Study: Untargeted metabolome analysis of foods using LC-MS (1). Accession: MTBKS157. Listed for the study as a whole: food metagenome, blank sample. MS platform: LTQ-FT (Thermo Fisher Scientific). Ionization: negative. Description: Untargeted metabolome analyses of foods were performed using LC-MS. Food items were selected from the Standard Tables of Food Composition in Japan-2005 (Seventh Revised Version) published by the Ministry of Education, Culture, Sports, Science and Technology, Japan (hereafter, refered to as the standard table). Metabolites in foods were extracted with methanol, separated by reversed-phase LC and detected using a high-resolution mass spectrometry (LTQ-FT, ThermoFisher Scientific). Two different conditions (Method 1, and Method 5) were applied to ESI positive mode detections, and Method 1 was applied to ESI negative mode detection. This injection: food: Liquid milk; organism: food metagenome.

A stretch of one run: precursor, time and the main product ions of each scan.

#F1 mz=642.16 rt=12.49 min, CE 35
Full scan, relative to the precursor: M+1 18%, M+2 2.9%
Tall (>50%): 300.1225
Short (<15%): 465.7216, 480.0011, 486.4503, 568.1998

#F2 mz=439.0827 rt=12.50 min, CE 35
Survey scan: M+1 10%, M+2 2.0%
Tall (>50%): 161.0107, 178.9179
Medium (15-50%): 262.8772, 379.1905, 421.0237
Short (<15%): 143.1196, 256.2464, 259.0956, 277.0991, 337.1959, 369.2343, 409.2499

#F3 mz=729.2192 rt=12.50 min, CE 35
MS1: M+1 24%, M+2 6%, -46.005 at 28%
Tall (>50%): 385.3207, 386.1074, 508.2954, 617.2231
Medium (15-50%): 305.2000, 382.2285, 387.0089, 414.1529, 526.5309, 598.2829, 618.1539, 693.1550, 708.2762, 711.2640

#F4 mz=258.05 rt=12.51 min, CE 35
Tall (>50%): 119.0084, 220.0481
Medium (15-50%): 221.9062
Short (<15%): 101.0204, 121.0300, 141.9956, 201.9563

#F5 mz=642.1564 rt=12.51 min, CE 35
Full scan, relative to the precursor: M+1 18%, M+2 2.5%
Tall (>50%): 300.0007
Short (<15%): 190.0252, 219.8828, 381.8559, 466.2607, 496.2931, 623.2737

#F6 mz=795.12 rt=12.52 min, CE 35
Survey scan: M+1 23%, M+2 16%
Tall (>50%): 452.1259, 453.0298, 462.1805
Medium (15-50%): 412.0979, 415.1210, 450.9324, 632.1004, 696.1540, 697.2032, 721.1163, 734.0862, 778.5189
Short (<15%): 333.3125, 751.3838

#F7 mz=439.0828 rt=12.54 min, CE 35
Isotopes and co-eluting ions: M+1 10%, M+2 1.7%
Tall (>50%): 160.9865
Medium (15-50%): 379.1609, 421.1879
Short (<15%): 143.0972, 178.9491, 240.9088, 281.1797, 365.4104, 395.0326

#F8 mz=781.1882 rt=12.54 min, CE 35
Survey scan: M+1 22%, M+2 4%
Tall (>50%): 763.3201
Medium (15-50%): 438.9555, 625.2339, 652.3251, 707.3544
Short (<15%): 420.9036, 557.2249, 560.1685, 578.3942, 624.5335, 626.2104, 691.2778, 701.6154, 761.8341

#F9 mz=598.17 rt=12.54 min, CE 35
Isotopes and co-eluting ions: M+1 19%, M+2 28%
Tall (>50%): 300.9091, 463.1942
Medium (15-50%): 254.9253, 478.2337, 518.3716

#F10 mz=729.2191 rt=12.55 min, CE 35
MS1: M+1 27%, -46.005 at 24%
Tall (>50%): 385.1220, 526.2383, 617.1072
Medium (15-50%): 233.0859, 329.2288, 485.3046, 617.7263
Short (<15%): 305.1184, 609.0707, 631.8795, 669.1406, 709.3210, 711.7861

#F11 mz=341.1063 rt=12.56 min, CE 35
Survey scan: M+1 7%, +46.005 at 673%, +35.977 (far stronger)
Tall (>50%): 160.9507
Medium (15-50%): 179.0138, 184.1112, 187.1803, 267.3079, 305.1901, 322.3304, 323.1581
Short (<15%): 100.8713, 130.9944, 251.2435, 253.1356, 280.9717, 295.2561

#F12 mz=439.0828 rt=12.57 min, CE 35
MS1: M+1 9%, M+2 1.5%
Tall (>50%): 160.9731
Medium (15-50%): 178.9661, 276.9919, 379.0496, 421.1672
Short (<15%): 143.1649, 157.0403, 262.9492, 333.0233, 341.3118, 343.0182, 355.0284, 361.2379, 367.0869

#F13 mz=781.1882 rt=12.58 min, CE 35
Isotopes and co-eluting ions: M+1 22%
Tall (>50%): 707.2866, 763.5499
Medium (15-50%): 439.1631, 582.9390, 625.2289, 750.6658
Short (<15%): 389.4075, 402.9003, 417.1266, 428.0093, 456.8254, 564.4177, 626.8334, 744.9916

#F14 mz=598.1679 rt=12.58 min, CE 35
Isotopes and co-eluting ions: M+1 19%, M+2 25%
Tall (>50%): 254.8327, 538.1522, 579.9959

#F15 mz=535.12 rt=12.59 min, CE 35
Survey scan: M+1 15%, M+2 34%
Tall (>50%): 191.8490, 415.0713, 445.0935, 453.7596, 499.2986
Medium (15-50%): 193.1167, 238.9480, 372.8453, 423.2704, 475.0171

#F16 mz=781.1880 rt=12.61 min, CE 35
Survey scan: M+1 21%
Tall (>50%): 706.9676, 707.6191, 763.4277
Medium (15-50%): 439.1498, 625.1151, 652.6523, 735.1353, 745.2366
Short (<15%): 324.1320, 369.3838, 420.7778, 437.9192, 498.4725, 626.6718

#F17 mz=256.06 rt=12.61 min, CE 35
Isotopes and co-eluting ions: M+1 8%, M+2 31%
Tall (>50%): 118.9666, 219.8975
Short (<15%): 96.9123, 100.9210, 141.9812, 152.9084, 201.9701, 212.0436

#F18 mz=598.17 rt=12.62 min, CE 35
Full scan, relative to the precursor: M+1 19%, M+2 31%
Tall (>50%): 255.9427, 394.2106, 532.1199
Medium (15-50%): 258.9599, 298.9811, 463.2209

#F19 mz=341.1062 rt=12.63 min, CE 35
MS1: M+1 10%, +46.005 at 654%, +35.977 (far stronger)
Tall (>50%): 161.0036
Medium (15-50%): 183.8093, 250.9813, 267.1369, 296.7215
Short (<15%): 179.1757, 187.0200, 207.0036, 220.9843, 269.0033, 279.1013, 287.0188

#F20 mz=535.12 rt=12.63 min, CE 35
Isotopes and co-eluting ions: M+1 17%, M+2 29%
Tall (>50%): 253.0148, 498.5113, 505.0226
Medium (15-50%): 192.8469, 337.2390, 436.8649, 450.8308, 475.1385

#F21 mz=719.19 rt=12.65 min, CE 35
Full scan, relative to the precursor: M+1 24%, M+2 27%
Tall (>50%): 376.2083, 377.0615, 658.3412
Medium (15-50%): 556.0840
Short (<15%): 340.9578

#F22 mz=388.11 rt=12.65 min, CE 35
Tall (>50%): 341.9520
Medium (15-50%): 160.9232, 162.0831, 178.9681, 341.3040, 370.0615
Short (<15%): 180.1003, 213.9403, 250.8513, 280.7510, 283.9921, 307.9906

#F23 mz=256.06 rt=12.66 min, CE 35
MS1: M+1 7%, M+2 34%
Tall (>50%): 118.9024, 219.8672
Short (<15%): 88.8651, 100.9465, 141.9713, 152.9451, 159.8949, 182.1202, 202.0755, 219.2382

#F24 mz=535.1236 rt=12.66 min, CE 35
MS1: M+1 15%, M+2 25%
Tall (>50%): 223.9622, 238.7495, 338.9233, 369.0284, 457.0328
Medium (15-50%): 193.1231, 460.7985, 475.2841, 515.6552

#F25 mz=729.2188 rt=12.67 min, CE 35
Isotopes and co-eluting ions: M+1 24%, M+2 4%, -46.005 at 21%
Tall (>50%): 385.3878, 632.3483
Medium (15-50%): 388.3300, 389.1221, 599.0339, 617.3997, 618.5007, 694.1414, 711.4805
Short (<15%): 387.4561, 421.2784

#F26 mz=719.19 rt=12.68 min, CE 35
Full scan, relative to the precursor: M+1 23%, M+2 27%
Tall (>50%): 377.4514, 658.4116, 701.2925
Medium (15-50%): 376.2345, 421.4706, 682.7097

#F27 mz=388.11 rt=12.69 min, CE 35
Tall (>50%): 342.0227, 370.0412
Medium (15-50%): 213.9985, 308.1907
Short (<15%): 161.0463, 162.0119, 173.1617, 243.7480, 263.1223, 284.1949, 330.0951, 344.9691

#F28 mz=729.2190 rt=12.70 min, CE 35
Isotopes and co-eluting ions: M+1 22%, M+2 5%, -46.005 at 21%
Tall (>50%): 387.3002, 597.6802, 632.3680
Medium (15-50%): 388.0860, 719.6961
Short (<15%): 485.4690, 617.2592, 618.2055

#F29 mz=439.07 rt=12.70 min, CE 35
Tall (>50%): 161.0057, 178.9238, 379.1838
Medium (15-50%): 280.8810, 341.1545, 393.2775, 421.3461
Short (<15%): 263.0379, 276.9566, 361.1462

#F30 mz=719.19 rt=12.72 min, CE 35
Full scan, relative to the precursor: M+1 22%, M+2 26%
Tall (>50%): 376.9309
Medium (15-50%): 375.8662, 588.3512, 598.0760, 617.3755, 642.7585, 658.1534, 659.4456, 701.1743

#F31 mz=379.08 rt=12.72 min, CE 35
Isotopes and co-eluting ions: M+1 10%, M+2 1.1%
Tall (>50%): 161.0482
Medium (15-50%): 178.9495
Short (<15%): 142.9834, 162.0838, 163.0620, 179.9702, 263.2141, 280.8155, 340.6605

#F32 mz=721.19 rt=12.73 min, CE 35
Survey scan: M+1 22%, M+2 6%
Tall (>50%): 377.2515, 378.9119
Medium (15-50%): 574.1619, 609.6199
Short (<15%): 258.9672, 403.3954, 539.0709, 677.7208, 685.5024

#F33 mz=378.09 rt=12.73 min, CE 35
Tall (>50%): 160.9649
Medium (15-50%): 161.9470, 178.9428
Short (<15%): 143.0101, 180.0500, 263.2191, 263.8429, 280.9941, 341.0173, 341.8490

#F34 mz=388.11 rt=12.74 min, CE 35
Tall (>50%): 162.0071, 308.2476, 341.9904, 370.1403
Medium (15-50%): 161.0386, 180.0220, 290.0386
Short (<15%): 158.9290, 173.0033, 214.0200, 298.3051, 323.2755, 343.6635, 349.8946

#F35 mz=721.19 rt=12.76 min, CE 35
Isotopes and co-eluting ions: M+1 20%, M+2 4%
Tall (>50%): 378.9207
Medium (15-50%): 464.1441, 600.3578, 601.0833, 647.7266, 702.4824
Short (<15%): 303.0986, 462.9832, 504.1492, 558.7324, 623.1951, 658.5599, 677.7613, 684.7697

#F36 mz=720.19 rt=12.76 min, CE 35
Tall (>50%): 377.2528
Medium (15-50%): 242.9629, 437.8734, 449.9109, 620.5510, 622.2402, 646.5710, 676.1268
Short (<15%): 337.1435, 463.1946, 684.1187

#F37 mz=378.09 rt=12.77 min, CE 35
Tall (>50%): 160.9195
Medium (15-50%): 161.9567, 178.9345
Short (<15%): 142.9403, 179.9471, 263.8759, 280.8533, 340.9557, 341.9733

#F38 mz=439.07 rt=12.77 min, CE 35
Tall (>50%): 160.9061
Medium (15-50%): 178.9850, 280.9938, 379.0523, 421.2082
Short (<15%): 214.0732, 259.0116, 341.2701, 393.1325

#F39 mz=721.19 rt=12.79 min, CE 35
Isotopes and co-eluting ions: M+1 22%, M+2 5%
Tall (>50%): 379.0799
Medium (15-50%): 301.0675, 643.1224, 661.0767
Short (<15%): 240.8870, 377.2726, 438.0583, 492.3712, 685.0884

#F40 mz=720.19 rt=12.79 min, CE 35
Tall (>50%): 559.1198, 615.9704
Medium (15-50%): 211.0621, 272.1414, 292.1078, 336.9722, 462.5026, 641.1558, 660.1664, 702.1321
Short (<15%): 674.2152

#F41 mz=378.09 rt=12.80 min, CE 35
Tall (>50%): 161.0150
Medium (15-50%): 178.9131
Short (<15%): 143.0437, 162.0259, 180.0041, 262.3259, 262.9926, 280.9003, 340.9610

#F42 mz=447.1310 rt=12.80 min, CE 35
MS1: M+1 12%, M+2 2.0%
Tall (>50%): 161.0057, 349.1108, 401.4100
Medium (15-50%): 179.1374, 345.3196, 364.9821, 411.1503, 415.4028, 428.2397, 429.2351
Short (<15%): 263.1550, 278.8791, 338.7166, 340.1625

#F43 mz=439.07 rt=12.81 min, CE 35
Tall (>50%): 161.0224, 421.1650
Medium (15-50%): 178.8567, 379.2138, 393.2791
Short (<15%): 142.8919, 259.1306, 261.0237, 262.9844, 277.1046, 280.8106, 340.6955, 371.0561, 395.0310

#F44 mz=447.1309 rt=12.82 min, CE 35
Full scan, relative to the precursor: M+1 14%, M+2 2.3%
Tall (>50%): 401.1024
Medium (15-50%): 160.9940, 340.3991, 349.2156, 365.0748, 410.7158, 411.3663, 428.3101
Short (<15%): 179.2099, 243.9706, 244.8521, 348.0426, 385.2631, 429.1997

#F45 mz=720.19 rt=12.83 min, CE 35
Tall (>50%): 536.2360, 614.0225, 622.3231, 659.4027

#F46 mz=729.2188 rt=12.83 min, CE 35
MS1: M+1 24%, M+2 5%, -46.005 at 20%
Tall (>50%): 632.3744, 712.4192
Medium (15-50%): 586.2975, 614.6754, 699.7546
Short (<15%): 325.2057, 388.4316, 631.5865

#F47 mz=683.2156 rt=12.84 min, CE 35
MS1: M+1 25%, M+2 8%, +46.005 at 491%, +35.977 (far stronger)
Tall (>50%): 359.2254, 584.8525, 589.1982
Medium (15-50%): 340.9288, 594.9769, 621.5031, 623.3025

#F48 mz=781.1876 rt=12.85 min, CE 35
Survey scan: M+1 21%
Tall (>50%): 438.8729, 440.1318, 626.2036, 708.4131
Medium (15-50%): 380.0595, 567.5090, 611.3191, 630.9759, 685.8094, 721.8005, 763.5174
Short (<15%): 499.1269, 745.9481

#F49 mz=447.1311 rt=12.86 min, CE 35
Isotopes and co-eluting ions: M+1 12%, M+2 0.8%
Tall (>50%): 401.1003
Medium (15-50%): 142.9824, 161.1692, 178.9259, 429.2806
Short (<15%): 261.0820, 275.1394, 300.0015, 311.3032, 345.2789, 346.0856, 365.1997, 384.9483, 400.0752

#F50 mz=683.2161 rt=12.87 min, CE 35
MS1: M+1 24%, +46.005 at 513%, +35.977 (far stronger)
Tall (>50%): 485.3399, 623.1688
Medium (15-50%): 430.0695, 472.1142, 474.9822, 639.8104, 646.9436, 653.5733, 665.3917
Short (<15%): 503.1496

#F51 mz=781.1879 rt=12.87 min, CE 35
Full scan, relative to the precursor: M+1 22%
Tall (>50%): 439.7688, 646.6701, 708.1906
Medium (15-50%): 439.1625, 463.0593, 647.3773, 707.4781, 712.6024, 746.2465
Short (<15%): 451.0656, 557.0923

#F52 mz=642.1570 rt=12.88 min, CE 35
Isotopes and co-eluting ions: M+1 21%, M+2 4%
Tall (>50%): 300.0202
Short (<15%): 243.9949, 309.8550, 478.0579, 521.8524, 550.1001, 582.3542, 606.3278

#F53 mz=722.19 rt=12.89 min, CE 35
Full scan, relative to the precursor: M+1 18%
Tall (>50%): 380.0898, 703.8007
Medium (15-50%): 361.2236, 421.4211, 498.8560, 501.2169, 606.4138, 624.4115
Short (<15%): 602.2389, 676.2674

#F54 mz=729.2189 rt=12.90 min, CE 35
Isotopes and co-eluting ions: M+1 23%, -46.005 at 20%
Tall (>50%): 387.1472, 568.3084, 617.3279, 668.8448
Medium (15-50%): 325.9258, 368.7427, 385.0208, 564.8956, 597.2930, 628.5865, 683.0967

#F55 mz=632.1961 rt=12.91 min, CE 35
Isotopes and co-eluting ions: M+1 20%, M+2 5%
Tall (>50%): 290.1703
Medium (15-50%): 572.2352
Short (<15%): 408.2933, 470.2681

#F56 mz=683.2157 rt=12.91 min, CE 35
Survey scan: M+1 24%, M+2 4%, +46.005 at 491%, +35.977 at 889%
Tall (>50%): 341.0330, 639.5712
Medium (15-50%): 298.7522, 401.1715, 421.3079, 623.4434, 628.8984, 665.5069

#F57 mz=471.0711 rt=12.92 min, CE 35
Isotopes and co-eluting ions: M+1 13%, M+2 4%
Tall (>50%): 424.8761
Medium (15-50%): 188.9795, 365.0882, 411.2711
Short (<15%): 171.1103, 245.1728, 305.1067, 335.1726, 346.9271, 362.7982, 364.3792, 386.1829, 387.1614, 433.1082

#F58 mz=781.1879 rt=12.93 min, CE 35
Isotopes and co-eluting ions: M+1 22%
Tall (>50%): 439.8895, 708.3104
Medium (15-50%): 707.1739
Short (<15%): 290.1338, 421.1912, 438.2304, 442.0847, 519.0563, 721.2633, 764.4649

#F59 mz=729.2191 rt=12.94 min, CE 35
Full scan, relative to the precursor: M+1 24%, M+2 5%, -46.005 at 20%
Tall (>50%): 367.3923, 385.9875, 428.1511, 698.4893, 710.8735
Medium (15-50%): 387.0676

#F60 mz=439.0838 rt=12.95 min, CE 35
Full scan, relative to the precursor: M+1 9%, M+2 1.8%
Tall (>50%): 160.9084, 421.2224
Medium (15-50%): 178.9888, 262.7771, 379.0156
Short (<15%): 130.9192, 143.0455, 273.3015, 277.0322, 335.7402, 340.7690, 362.7891, 393.2816, 402.9883
